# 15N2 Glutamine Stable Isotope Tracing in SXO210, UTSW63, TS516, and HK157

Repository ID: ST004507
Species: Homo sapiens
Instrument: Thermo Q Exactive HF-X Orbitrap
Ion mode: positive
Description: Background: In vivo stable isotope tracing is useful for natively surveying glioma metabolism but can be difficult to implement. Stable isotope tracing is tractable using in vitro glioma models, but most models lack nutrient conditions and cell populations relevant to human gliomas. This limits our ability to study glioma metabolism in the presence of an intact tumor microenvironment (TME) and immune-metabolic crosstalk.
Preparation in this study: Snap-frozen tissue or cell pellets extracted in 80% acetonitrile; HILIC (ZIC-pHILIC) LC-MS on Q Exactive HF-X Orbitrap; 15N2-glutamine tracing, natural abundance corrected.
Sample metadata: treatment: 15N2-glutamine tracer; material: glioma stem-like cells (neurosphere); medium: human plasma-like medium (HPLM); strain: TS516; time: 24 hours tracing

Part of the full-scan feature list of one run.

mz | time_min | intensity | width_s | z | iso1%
316.954 | 13.86 | 3.4e4 | 58 | - | -
237.992 | 13.86 | 3.1e4 | 27 | - | -
126.055 | 13.88 | 5.7e4 | 47 | - | -
206.066 | 13.88 | 4.6e4 | 20 | - | -
136.061 | 13.90 | 2.3e5 | 110 | - | -
227.060 | 13.90 | 1.5e5 | 94 | - | -
317.055 | 13.90 | 4.9e4 | 14 | - | -
120.047 | 13.90 | 4.0e4 | 25 | - | -
139.050 | 13.90 | 3.9e4 | 19 | - | -
260.906 | 13.90 | 3.0e4 | 43 | - | -
311.943 | 13.92 | 1.4e5 | 82 | - | -
186.123 | 13.92 | 4.8e4 | 7 | - | -
477.871 | 13.92 | 4.0e4 | 64 | - | -
606.367 | 13.92 | 3.3e4 | 19 | - | -
215.027 | 13.92 | 3.1e4 | 13 | - | -
131.081 | 13.94 | 4.6e5 | 85 | - | -
149.023 | 13.94 | 3.5e5 | 168 | - | -
144.023 | 13.94 | 2.0e5 | 104 | - | -
556.852 | 13.94 | 5.8e4 | 9 | - | -
391.875 | 13.94 | 5.2e4 | 78 | - | -
382.875 | 13.94 | 3.8e4 | 32 | - | -
352.970 | 13.94 | 3.7e4 | 32 | - | -
299.060 | 13.94 | 3.7e4 | 29 | - | -
355.010 | 13.94 | 3.3e4 | 14 | - | -
264.010 | 13.96 | 1.1e5 | 103 | - | -
406.849 | 13.96 | 6.5e4 | 46 | - | -
153.063 | 13.96 | 5.5e4 | 8 | - | -
588.798 | 13.96 | 3.3e4 | 60 | - | -
224.062 | 13.96 | 3.1e4 | 23 | - | -
275.977 | 13.98 | 1.9e5 | 107 | - | -
355.068 | 13.98 | 1.0e5 | 52 | - | -
378.873 | 13.98 | 3.2e4 | 15 | - | -
676.797 | 13.98 | 3.2e4 | 51 | - | -
204.098 | 13.98 | 3.1e4 | 18 | - | -
141.065 | 13.98 | 2.9e4 | 30 | - | -
129.102 | 13.98 | 2.8e4 | 9 | - | -
495.881 | 14.00 | 5.3e4 | 83 | - | -
150.112 | 14.02 | 3.3e5 | 85 | - | -
138.057 | 14.02 | 8.3e4 | 18 | - | -
185.987 | 14.02 | 3.0e4 | 95 | - | -
90.074 | 14.03 | 3.9e4 | 9 | - | -
268.131 | 14.03 | 3.8e4 | 32 | - | -
262.110 | 14.03 | 3.8e4 | 67 | - | -
83.061 | 14.03 | 3.8e4 | 11 | - | -
294.917 | 14.03 | 2.8e4 | 39 | - | -
412.887 | 14.03 | 2.8e4 | 18 | - | -
468.852 | 14.05 | 2.2e5 | 170 | - | -
351.936 | 14.05 | 1.7e5 | 122 | - | -
298.993 | 14.05 | 1.2e5 | 110 | - | -
353.954 | 14.05 | 1.1e5 | 94 | - | -
385.151 | 14.05 | 1.0e5 | 143 | 1 | 33
258.021 | 14.05 | 8.8e4 | 101 | - | -
178.985 | 14.05 | 3.2e4 | 51 | - | -
419.313 | 14.05 | 2.9e4 | 27 | - | -
222.000 | 14.07 | 4.7e5 | 133 | - | -
374.902 | 14.07 | 3.9e5 | 138 | - | -
312.899 | 14.07 | 5.9e4 | 49 | - | -
250.891 | 14.07 | 3.7e4 | 39 | - | -
214.983 | 14.07 | 3.5e4 | 19 | - | -
542.813 | 14.07 | 3.4e4 | 53 | - | -
240.094 | 14.07 | 2.9e4 | 42 | - | -
111.055 | 14.09 | 1.0e5 | 129 | - | -
409.920 | 14.09 | 9.9e4 | 104 | - | -
706.767 | 14.09 | 6.0e4 | 62 | - | -
269.017 | 14.09 | 5.9e4 | 46 | - | -
394.874 | 14.09 | 4.2e4 | 36 | - | -
512.841 | 14.09 | 3.9e4 | 72 | - | -
90.074 | 14.09 | 3.4e4 | 9 | - | -
276.977 | 14.09 | 2.9e4 | 18 | - | -
114.055 | 14.11 | 5.6e4 | 55 | - | -
265.007 | 14.11 | 4.9e4 | 81 | - | -
252.048 | 14.11 | 3.5e4 | 39 | - | -
398.849 | 14.11 | 3.2e4 | 7 | - | -
241.091 | 14.11 | 2.9e4 | 18 | - | -
137.132 | 14.13 | 1.6e5 | 213 | - | -
122.106 | 14.13 | 7.1e4 | 64 | - | -
180.086 | 14.13 | 4.5e4 | 64 | - | -
388.991 | 14.13 | 3.8e4 | 35 | - | -
158.081 | 14.13 | 2.8e4 | 6 | - | -
198.000 | 14.15 | 2.5e5 | 111 | - | -
146.081 | 14.15 | 5.8e4 | 36 | - | -
207.158 | 14.15 | 3.2e4 | 46 | - | -
118.065 | 14.15 | 3.0e4 | 29 | - | -
122.088 | 14.15 | 2.9e4 | 15 | - | -
163.017 | 14.17 | 9.2e4 | 42 | - | -
233.967 | 14.17 | 4.6e4 | 77 | - | -
251.053 | 14.17 | 4.0e4 | 46 | - | -
213.159 | 14.17 | 3.5e4 | 42 | - | -
337.933 | 14.17 | 2.8e4 | 26 | - | -
554.814 | 14.19 | 6.5e4 | 22 | - | -
826.713 | 14.19 | 3.0e4 | 27 | - | -
203.060 | 14.21 | 1.1e5 | 91 | - | -
290.267 | 14.21 | 4.4e4 | 4 | - | -
138.058 | 14.21 | 2.9e4 | 20 | - | -
228.195 | 14.21 | 2.9e4 | 36 | - | -
448.115 | 14.23 | 8.2e4 | 96 | - | -
224.833 | 14.23 | 6.5e4 | 25 | - | -
137.070 | 14.23 | 3.0e4 | 16 | - | -
293.003 | 14.25 | 7.6e4 | 86 | - | -
90.074 | 14.25 | 5.3e4 | 16 | - | -
144.927 | 14.27 | 5.3e5 | 24 | - | -
72.044 | 14.27 | 3.5e4 | 28 | - | -
434.866 | 14.27 | 3.1e4 | 27 | - | -
213.097 | 14.29 | 1.1e5 | 88 | - | -
309.087 | 14.29 | 3.6e4 | 36 | - | -
496.866 | 14.31 | 6.5e4 | 82 | - | -
122.084 | 14.31 | 6.5e4 | 7 | - | -
122.096 | 14.31 | 3.2e4 | 23 | - | -
237.992 | 14.31 | 2.8e4 | 16 | - | -
74.060 | 14.33 | 3.3e5 | 309 | - | -
180.044 | 14.33 | 5.2e4 | 22 | - | -
365.104 | 14.33 | 4.4e4 | 14 | - | -
164.091 | 14.33 | 4.1e4 | 112 | - | -
171.131 | 14.33 | 3.7e4 | 48 | - | -
194.102 | 14.33 | 3.3e4 | 14 | - | -
692.771 | 14.33 | 3.2e4 | 23 | - | -
195.122 | 14.33 | 3.1e4 | 14 | - | -
338.907 | 14.33 | 3.1e4 | 42 | - | -
139.050 | 14.33 | 3.0e4 | 21 | - | -
185.987 | 14.33 | 2.9e4 | 23 | - | -
228.231 | 14.33 | 2.9e4 | 19 | - | -
95.060 | 14.35 | 3.0e5 | 248 | - | -
335.943 | 14.35 | 1.8e5 | 141 | - | -
93.021 | 14.35 | 3.8e4 | 15 | - | -
449.112 | 14.35 | 2.8e4 | 54 | - | -
250.050 | 14.37 | 4.5e5 | 42 | - | -
240.010 | 14.37 | 3.4e5 | 92 | - | -
317.933 | 14.37 | 1.6e5 | 99 | - | -
122.056 | 14.37 | 6.9e4 | 20 | - | -
122.078 | 14.37 | 5.2e4 | 14 | - | -
274.993 | 14.37 | 5.1e4 | 60 | - | -
215.027 | 14.37 | 3.6e4 | 13 | - | -
383.216 | 14.37 | 3.3e4 | 44 | - | -
510.837 | 14.37 | 3.1e4 | 18 | - | -
202.068 | 14.37 | 2.9e4 | 30 | - | -
139.987 | 14.37 | 2.9e4 | 12 | - | -
511.855 | 14.37 | 2.9e4 | 19 | - | -
370.120 | 14.37 | 2.9e4 | 8 | - | -
297.099 | 14.37 | 2.8e4 | 8 | - | -
257.037 | 14.39 | 1.1e5 | 65 | - | -
216.011 | 14.39 | 6.6e4 | 56 | - | -
100.075 | 14.39 | 6.1e4 | 19 | - | -
89.070 | 14.39 | 4.3e4 | 16 | - | -
494.848 | 14.39 | 3.4e4 | 33 | - | -
263.081 | 14.39 | 2.9e4 | 15 | - | -
224.831 | 14.41 | 6.8e4 | 9 | - | -
122.083 | 14.41 | 6.7e4 | 16 | - | -
262.976 | 14.41 | 5.0e4 | 9 | - | -
232.060 | 14.41 | 4.4e4 | 64 | - | -
245.070 | 14.41 | 3.6e4 | 48 | - | -
322.076 | 14.41 | 2.9e4 | 12 | - | -
176.875 | 14.41 | 2.9e4 | 8 | - | -
722.741 | 14.41 | 2.8e4 | 12 | - | -
296.925 | 14.42 | 7.7e4 | 82 | - | -
296.101 | 14.42 | 3.0e4 | 19 | - | -
221.070 | 14.42 | 2.9e4 | 19 | - | -
203.052 | 14.44 | 1.5e5 | 31 | - | -
179.060 | 14.44 | 1.5e5 | 91 | - | -
161.049 | 14.44 | 1.3e5 | 95 | - | -
352.920 | 14.44 | 9.6e4 | 98 | - | -
307.017 | 14.44 | 5.0e4 | 13 | - | -
200.058 | 14.44 | 4.8e4 | 7 | - | -
360.863 | 14.44 | 3.7e4 | 16 | - | -
334.910 | 14.44 | 3.6e4 | 76 | - | -
331.943 | 14.44 | 3.6e4 | 36 | - | -
166.086 | 14.44 | 2.9e4 | 13 | - | -
136.061 | 14.46 | 1.6e5 | 8 | - | -
248.034 | 14.46 | 8.5e4 | 33 | - | -
293.933 | 14.46 | 6.8e4 | 55 | - | -
244.932 | 14.46 | 4.2e4 | 13 | - | -
120.023 | 14.46 | 3.0e4 | 28 | - | -
98.071 | 14.55 | 1.6e5 | 4 | - | -
81.070 | 14.73 | 4.8e5 | 6 | - | -
73.046 | 14.73 | 4.5e4 | 4 | - | -
137.132 | 14.81 | 4.9e5 | 13 | - | -
144.023 | 14.81 | 4.5e4 | 13 | - | -
81.070 | 14.83 | 4.4e5 | 11 | - | -
760.582 | 14.89 | 1.0e5 | 5 | - | -
132.076 | 14.91 | 3.3e5 | 6 | - | -
149.070 | 14.91 | 3.0e4 | 7 | - | -
131.046 | 14.91 | 2.9e4 | 6 | - | -
114.073 | 14.99 | 4.3e5 | 8 | 1 | 4
73.047 | 14.99 | 1.1e5 | 7 | - | -
221.024 | 14.99 | 3.2e4 | 12 | - | -
81.045 | 14.99 | 2.9e4 | 12 | - | -
81.044 | 15.07 | 5.1e5 | 7 | - | -
84.081 | 15.07 | 2.7e5 | 8 | - | -
98.071 | 15.07 | 8.0e4 | 12 | - | -
83.060 | 15.07 | 8.0e4 | 13 | - | -
124.086 | 15.09 | 2.1e5 | 13 | - | -
221.077 | 15.09 | 7.0e4 | 6 | - | -
405.178 | 15.11 | 3.2e4 | 11 | - | -
224.830 | 15.13 | 6.4e4 | 14 | - | -
221.076 | 15.14 | 6.7e4 | 23 | - | -
73.047 | 15.18 | 1.7e5 | 9 | - | -
147.065 | 15.18 | 1.2e5 | 16 | - | -
221.144 | 15.18 | 7.0e4 | 13 | - | -
73.047 | 15.18 | 5.9e4 | 8 | - | -
298.081 | 15.18 | 3.4e4 | 19 | - | -
186.033 | 15.20 | 4.8e5 | 12 | - | -
